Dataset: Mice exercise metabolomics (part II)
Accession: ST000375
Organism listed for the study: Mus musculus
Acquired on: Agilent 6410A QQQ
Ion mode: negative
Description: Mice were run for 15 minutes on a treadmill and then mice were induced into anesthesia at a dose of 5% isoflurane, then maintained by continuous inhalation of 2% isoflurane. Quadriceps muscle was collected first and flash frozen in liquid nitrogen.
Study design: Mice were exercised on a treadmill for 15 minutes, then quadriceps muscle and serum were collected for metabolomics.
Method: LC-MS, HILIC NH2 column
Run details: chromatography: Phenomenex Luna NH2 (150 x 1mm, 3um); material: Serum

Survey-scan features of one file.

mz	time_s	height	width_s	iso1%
249.046	1720	3.3e3	8	-
258.930	1720	2.7e3	8	-
283.273	1720	2.5e3	8	-
124.016	1720	9.7e2	8	-
233.928	1721	2.3e3	23	-
272.889	1721	1.8e3	45	-
265.157	1722	2.8e3	8	-
197.815	1722	1.4e3	8	-
292.899	1722	1.2e3	5	-
285.106	1723	2.0e3	34	-
724.989	1723	1.2e3	99	-
314.909	1723	9.4e2	22	-
255.826	1724	9.4e2	17	-
234.927	1725	2.2e3	65	-
257.930	1725	8.3e2	41	-
197.812	1726	1.7e3	35	-
195.815	1726	1.5e3	48	-
199.808	1726	9.6e2	43	-
250.983	1726	8.4e2	35	-
311.913	1726	8.3e2	30	-
194.911	1727	3.0e3	94	-
336.902	1727	2.1e3	17	-
248.050	1727	1.2e3	7	-
230.988	1728	9.5e2	9	-
241.220	1728	7.9e2	14	-
310.905	1729	8.2e2	58	-
119.034	1730	2.5e3	41	-
134.902	1731	1.8e3	12	-
160.846	1731	8.9e2	30	-
115.080	1732	1.1e3	39	-
136.895	1732	9.4e2	63	-
739.006	1733	8.2e2	109	-
195.909	1733	8.1e2	8	-
124.012	1734	8.9e2	60	-
283.269	1735	3.0e3	110	-
292.896	1736	1.2e3	19	-
280.990	1736	1.1e3	43	-
293.185	1736	8.0e2	17	-
214.923	1737	7.9e2	9	-
325.024	1738	1.5e3	56	-
